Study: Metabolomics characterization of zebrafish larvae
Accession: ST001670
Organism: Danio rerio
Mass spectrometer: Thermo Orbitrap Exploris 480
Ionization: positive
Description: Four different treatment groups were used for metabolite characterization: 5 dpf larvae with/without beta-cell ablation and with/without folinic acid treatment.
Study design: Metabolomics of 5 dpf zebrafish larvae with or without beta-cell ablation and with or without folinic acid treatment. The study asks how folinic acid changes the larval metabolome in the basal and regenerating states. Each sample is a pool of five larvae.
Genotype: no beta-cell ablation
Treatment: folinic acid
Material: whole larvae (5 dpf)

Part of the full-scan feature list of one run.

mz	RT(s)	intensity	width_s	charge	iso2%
194.118	450	2.5e5	5	-	-
313.596	450	2.0e5	3	-	-
636.200	450	1.8e5	4	-	-
319.607	450	1.5e5	3	-	-
332.193	450	1.5e5	3	-	-
221.077	450	1.4e5	5	-	-
354.092	450	1.4e5	3	-	-
570.999	450	1.4e5	7	-	-
201.033	450	1.2e5	4	-	-
350.085	450	1.2e5	3	-	-
624.178	450	1.1e5	3	-	-
356.105	450	1.1e5	2	-	-
447.112	450	9.7e4	3	-	-
653.225	450	9.7e4	6	-	-
360.080	450	9.6e4	5	-	-
334.150	450	9.2e4	3	-	-
695.128	450	8.4e4	4	-	-
480.018	450	8.0e4	5	-	-
258.119	450	8.0e4	4	-	-
206.139	450	7.9e4	7	-	-
512.024	450	7.6e4	5	-	-
292.114	450	7.6e4	4	-	-
270.120	450	7.5e4	4	-	-
100.076	450	7.4e4	12	-	-
314.171	450	7.4e4	5	-	-
257.054	450	7.3e4	7	-	-
579.183	450	7.1e4	3	-	-
556.138	450	6.6e4	3	-	-
602.170	450	6.6e4	5	-	-
179.093	451	2.4e5	3	-	-
197.103	451	2.3e5	3	-	-
494.996	451	1.1e5	4	-	-
93.065	451	8.7e4	7	-	-
669.080	451	8.1e4	5	-	-
91.058	451	3.0e5	5	-	-
167.048	451	1.0e5	12	-	-
888.301	452	5.9e5	5	-	-
502.003	452	5.5e5	6	1	-
93.059	452	5.4e5	6	-	-
888.224	452	5.0e5	5	-	-
181.028	452	4.6e5	12	1	-
887.916	452	4.4e5	3	-	-
888.455	452	1.9e5	5	-	-
744.229	452	1.4e5	3	-	-
183.061	452	1.3e5	13	-	-
578.031	452	1.2e5	3	-	-
770.278	452	1.2e5	3	-	-
887.687	452	1.2e5	4	-	-
574.024	452	1.2e5	5	-	-
158.013	452	1.1e5	11	-	-
142.035	452	1.1e5	12	-	-
92.055	452	9.3e4	5	-	-
167.099	452	7.5e4	4	-	-
136.048	452	7.2e4	5	-	-
199.999	452	7.0e4	12	-	-
200.023	452	6.7e4	7	-	-
168.103	453	4.3e5	4	-	-
887.840	453	2.7e5	6	-	-
352.122	453	1.7e5	4	-	-
639.073	453	1.5e5	4	-	-
888.533	453	1.3e5	4	-	-
349.135	453	1.2e5	4	-	-
887.762	453	1.1e5	4	-	-
168.109	453	7.2e4	3	-	-
264.143	453	6.9e4	3	-	-
483.992	453	6.4e5	5	1	-
887.993	453	6.1e5	7	-	-
888.147	453	6.0e5	5	-	-
154.059	453	4.3e5	5	-	-
335.095	453	3.3e5	4	-	-
888.379	453	3.2e5	6	-	-
249.156	453	3.1e5	7	-	-
170.032	453	2.9e5	4	-	-
140.002	453	2.8e5	12	-	-
191.066	453	2.6e5	5	-	-
163.110	453	2.4e5	5	-	-
319.125	453	8.5e4	5	-	-
103.039	453	8.0e4	3	-	-
170.058	453	7.8e4	3	-	-
496.014	454	4.1e5	5	-	-
367.150	454	4.1e5	5	1	-
156.042	454	1.6e5	6	-	-
888.610	454	1.2e5	7	-	-
358.113	454	1.2e5	4	-	-
376.183	454	1.2e5	3	-	-
184.094	454	9.0e4	4	-	-
450.183	454	8.7e4	3	-	-
495.010	454	7.5e4	5	-	-
197.090	454	7.3e4	6	-	-
305.109	454	6.8e4	10	-	-
118.061	455	4.9e5	3	-	-
112.076	455	7.3e4	8	-	-
99.055	455	2.5e5	3	-	-
267.095	455	6.7e4	4	-	-
132.102	456	4.1e5	5	-	-
539.017	456	4.0e5	4	-	-
323.075	456	3.6e5	8	-	-
488.235	456	2.9e5	4	1	-
164.008	456	2.5e5	3	-	-
144.102	456	2.4e5	5	-	-
515.329	456	2.2e5	4	-	-
217.118	456	1.6e5	5	-	-
649.023	456	1.3e5	4	-	-
230.090	456	1.1e5	4	-	-
538.015	456	8.3e4	5	-	-
199.108	456	8.1e4	5	-	-
102.055	457	5.4e5	7	-	-
74.060	457	4.5e5	7	-	-
291.130	457	4.5e5	5	-	-
283.046	457	4.4e5	4	-	-
197.129	457	3.8e5	5	-	-
79.043	457	2.6e5	7	-	-
187.108	457	2.4e5	7	-	-
118.123	457	1.7e5	10	-	-
233.132	457	1.3e5	10	-	-
217.155	457	1.1e5	9	-	-
217.130	457	9.7e4	3	-	-
102.091	457	9.3e4	30	-	-
78.067	457	8.7e4	17	-	-
243.109	457	8.3e4	11	-	-
514.326	457	8.1e4	5	-	-
158.118	457	7.9e4	11	-	-
534.173	457	7.3e4	4	-	-
130.086	457	7.1e4	12	-	-
129.066	457	7.0e4	4	-	-
462.133	457	6.7e4	7	-	-
228.143	457	3.6e5	4	-	-
231.170	457	3.0e5	4	-	-
246.110	457	2.4e5	6	-	-
152.071	457	1.7e5	4	-	-
385.220	457	8.5e4	5	-	-
155.154	457	7.2e4	102	-	-
191.103	458	5.8e5	6	-	-
109.081	458	4.0e5	6	-	-
332.145	458	2.2e5	6	-	-
389.180	458	1.7e5	4	-	-
227.139	458	1.1e5	6	-	-
514.299	458	9.4e4	3	-	-
425.044	458	6.9e4	5	-	-
280.092	459	6.5e5	5	1	-
85.076	459	4.5e5	5	-	-
296.066	459	4.0e5	5	-	-
441.111	459	4.0e5	5	-	-
515.213	459	3.5e5	3	1	-
181.106	459	2.0e5	5	-	-
391.183	459	1.2e5	7	-	-
454.136	459	1.2e5	5	-	-
183.128	459	9.3e4	5	-	-
296.091	459	8.1e4	6	-	-
183.122	459	5.9e5	5	-	-
84.044	459	2.8e5	3	-	-
166.115	459	2.5e5	5	-	-
87.092	459	2.4e5	3	-	-
166.102	459	1.8e5	5	-	-
196.119	459	1.3e5	5	-	-
128.118	459	7.3e4	6	-	-
197.103	460	2.3e5	3	-	-
202.108	460	9.9e4	7	-	-
294.145	460	7.0e4	5	-	-
166.053	461	6.9e5	9	1	9
189.123	461	1.9e5	7	-	-
288.096	461	1.4e5	5	-	-
104.107	461	1.3e5	3	-	-
442.114	461	1.1e5	6	-	-
177.087	461	1.0e5	7	-	-
199.144	461	9.9e4	7	-	-
130.043	461	8.1e4	5	-	-
270.109	461	6.6e4	7	-	-
520.158	462	5.1e5	5	-	-
507.132	462	1.3e5	3	-	-
135.060	462	1.1e5	7	-	-
519.155	462	7.7e4	4	-	-
138.079	462	7.1e4	5	-	-
440.120	462	5.1e5	4	-	-
441.176	462	4.5e5	3	1	-
275.081	462	2.5e5	5	-	-
410.221	462	1.9e5	5	-	-
304.162	462	1.6e5	5	-	-
261.102	462	1.5e5	7	-	-
305.135	462	1.2e5	4	-	-
198.124	462	9.9e4	9	-	-
377.167	462	9.6e4	5	-	-
315.115	462	8.1e4	5	-	-
252.144	463	3.3e5	10	-	-
176.128	463	2.6e5	6	-	-
293.146	463	1.2e5	5	-	-
654.072	463	1.1e5	5	-	-
332.157	463	7.4e4	4	-	-
229.067	463	7.4e4	5	-	-
153.084	464	6.6e5	6	-	-
148.074	464	5.9e5	6	1	11
169.058	464	5.8e5	5	-	-
222.029	464	4.9e5	5	-	-
76.076	464	3.4e5	6	-	-
242.115	464	3.1e5	4	-	-
375.224	464	2.9e5	5	-	-
87.044	464	2.8e5	4	-	-
198.052	464	2.6e5	4	-	-
399.129	464	2.6e5	3	-	-
262.051	464	2.3e5	15	-	-
